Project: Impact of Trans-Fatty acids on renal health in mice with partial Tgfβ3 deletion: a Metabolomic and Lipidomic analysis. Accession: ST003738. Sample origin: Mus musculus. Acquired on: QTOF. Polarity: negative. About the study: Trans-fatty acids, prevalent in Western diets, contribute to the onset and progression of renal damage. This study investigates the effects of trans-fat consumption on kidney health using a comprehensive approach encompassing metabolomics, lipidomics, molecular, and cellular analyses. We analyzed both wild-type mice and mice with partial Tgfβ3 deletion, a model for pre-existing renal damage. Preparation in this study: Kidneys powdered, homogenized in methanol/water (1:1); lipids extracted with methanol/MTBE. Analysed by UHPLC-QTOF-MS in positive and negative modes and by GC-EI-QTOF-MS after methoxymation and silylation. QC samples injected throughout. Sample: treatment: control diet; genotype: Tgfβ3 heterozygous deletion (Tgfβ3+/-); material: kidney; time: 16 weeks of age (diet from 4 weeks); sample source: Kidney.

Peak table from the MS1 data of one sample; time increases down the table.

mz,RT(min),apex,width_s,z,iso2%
152.994,34.67,1.5e3,18,-,-
292.986,34.68,1.8e3,53,-,-
456.009,34.68,9.9e2,64,-,-
494.877,34.70,9.9e2,110,-,-
264.897,34.70,9.8e2,15,-,-
208.916,34.72,1.1e3,68,-,-
439.914,34.72,9.6e2,75,-,-
644.960,34.73,2.3e3,41,-,-
262.912,34.75,1.3e3,201,-,-
444.019,34.75,1.3e3,132,-,-
308.859,34.80,1.1e3,78,-,-
207.922,34.80,9.5e2,9,-,-
310.985,34.83,1.8e3,45,-,-
386.984,34.83,1.6e3,160,-,-
356.831,34.85,9.6e2,182,-,-
266.969,34.95,1.1e3,65,-,-
336.862,34.98,1.9e3,15,-,-
207.921,34.98,1.0e3,119,-,-
128.975,35.02,2.0e3,152,-,-
207.991,35.02,1.0e3,36,-,-
145.947,35.03,2.7e3,19,-,-
630.961,35.05,2.8e3,56,-,-
233.949,35.07,1.0e3,92,-,-
694.956,35.08,2.9e3,53,-,-
218.981,35.08,1.1e3,66,-,-
235.926,35.10,2.7e3,11,-,-
154.991,35.12,3.0e3,7,-,-
152.994,35.15,1.6e3,11,-,-
329.959,35.15,1.3e3,274,-,-
218.884,35.17,1.6e3,63,-,-
382.989,35.20,1.1e3,92,-,-
336.862,35.22,1.9e3,46,-,-
188.948,35.25,9.5e2,12,-,-
235.926,35.28,2.8e3,22,-,-
227.912,35.28,1.0e3,17,-,-
377.949,35.28,1.0e3,220,-,-
292.983,35.32,1.3e3,15,-,-
294.958,35.38,1.1e3,61,-,-
256.934,35.40,1.5e3,120,-,-
145.947,35.42,2.5e3,13,-,-
292.987,35.42,1.2e3,22,-,-
310.965,35.43,2.2e3,6,-,-
152.994,35.43,1.4e3,34,-,-
350.859,35.43,1.1e3,11,-,-
66.995,35.47,9.4e2,91,-,-
154.991,35.53,3.2e3,13,-,-
744.953,35.58,2.6e3,83,-,-
369.012,35.60,1.1e3,150,-,-
353.861,35.60,1.0e3,18,-,-
384.953,35.60,9.8e2,18,-,-
156.998,35.63,1.0e3,29,-,-
680.957,35.65,2.3e3,81,-,-
330.954,35.68,1.8e3,343,-,-
292.981,35.72,1.1e3,22,-,-
350.861,35.73,9.7e2,22,-,-
102.934,35.77,1.0e3,25,-,-
297.904,35.88,1.2e3,94,-,-
182.917,35.88,1.0e3,27,-,-
264.907,35.93,1.0e3,13,-,-
378.081,35.95,1.6e3,116,-,-
221.971,35.95,1.5e3,15,-,-
236.969,35.95,1.0e3,6,-,-
188.949,35.98,9.6e2,87,-,-
235.925,36.00,2.1e3,7,-,-
255.941,36.03,1.3e3,7,-,-
327.970,36.03,1.1e3,26,-,-
221.967,36.05,1.7e3,10,-,-
345.957,36.07,1.0e3,155,-,-
150.963,36.18,9.4e2,142,-,-
227.913,36.20,1.0e3,67,-,-
327.970,36.23,1.1e3,14,-,-
292.987,36.32,1.0e3,22,-,-
255.943,36.33,1.0e3,19,-,-
221.970,36.38,1.4e3,13,-,-
794.949,36.40,2.7e3,141,-,-
102.933,36.40,1.1e3,20,-,-
218.884,36.47,1.1e3,14,-,-
236.968,36.47,9.5e2,11,-,-
467.918,36.57,9.8e2,38,-,-
420.845,36.60,1.2e3,138,-,-
310.986,36.62,1.3e3,12,-,-
207.975,36.63,9.7e2,50,-,-
236.953,36.65,1.6e3,7,-,-
221.967,36.67,1.3e3,10,-,-
255.943,36.67,1.1e3,20,-,-
327.970,36.70,1.0e3,18,-,-
154.990,36.72,2.6e3,10,-,-
161.894,36.72,9.5e2,67,-,-
102.934,36.77,1.1e3,9,-,-
236.968,36.80,1.0e3,11,-,-
310.968,36.87,2.2e3,11,-,-
255.942,36.93,1.1e3,7,-,-
371.955,36.98,9.5e2,120,-,-
256.953,37.00,1.9e3,91,-,-
311.963,37.00,1.2e3,70,-,-
235.926,37.03,2.4e3,57,-,-
255.944,37.03,1.0e3,31,-,-
256.935,37.05,1.1e3,8,-,-
310.986,37.07,1.4e3,30,-,-
166.940,37.07,9.3e2,39,-,-
221.971,37.15,1.2e3,5,-,-
146.921,37.25,1.0e3,8,-,-
140.960,37.25,9.5e2,91,-,-
158.939,37.25,9.4e2,6,-,-
401.975,37.27,1.0e3,109,-,-
327.185,37.28,9.9e2,63,-,-
221.968,37.33,1.5e3,24,-,-
236.951,37.38,1.7e3,62,-,-
102.934,37.45,1.2e3,23,-,-
132.906,37.53,9.9e2,35,-,-
151.890,37.57,1.1e3,137,-,-
140.960,37.58,1.2e3,25,-,-
207.921,37.63,1.0e3,73,-,-
258.916,37.63,9.7e2,158,-,-
444.020,37.65,1.1e3,56,-,-
218.885,37.70,9.5e2,46,-,-
327.969,37.77,9.8e2,10,-,-
207.975,37.80,1.0e3,43,-,-
102.934,37.82,1.3e3,13,-,-
230.986,37.82,1.1e3,115,-,-
221.974,37.85,1.3e3,26,-,-
248.964,37.92,1.0e3,15,-,-
258.987,37.92,9.4e2,104,-,-
292.980,37.97,9.6e2,34,-,-
221.971,38.07,1.1e3,12,-,-
235.926,38.17,2.2e3,85,-,-
102.934,38.17,1.3e3,42,-,-
281.949,38.25,1.0e3,13,-,-
154.991,38.32,2.2e3,20,-,-
255.944,38.44,1.1e3,88,-,-
221.975,38.47,1.0e3,11,-,-
236.951,38.49,1.6e3,85,-,-
164.998,38.54,9.4e2,130,-,-
221.969,38.57,1.2e3,28,-,-
420.847,38.59,1.1e3,53,-,-
248.964,38.62,1.0e3,80,-,-
297.902,38.72,1.0e3,91,-,-
218.885,38.84,1.0e3,15,-,-
253.921,38.87,2.1e3,160,-,-
330.979,38.90,9.5e2,30,-,-
311.963,38.94,1.1e3,95,-,-
239.907,38.97,1.8e3,9,-,-
154.990,38.99,2.1e3,7,-,-
207.975,38.99,9.9e2,20,-,-
352.856,39.27,3.0e3,22,-,-
151.889,39.27,9.8e2,13,-,-
235.926,39.32,2.4e3,42,-,-
327.971,39.35,9.5e2,16,-,-
221.971,39.44,1.1e3,8,-,-
420.845,39.49,9.9e2,35,-,-
221.968,39.67,1.1e3,10,-,-
349.032,39.84,9.7e2,7,-,-
93.035,39.85,2.3e3,8,-,-
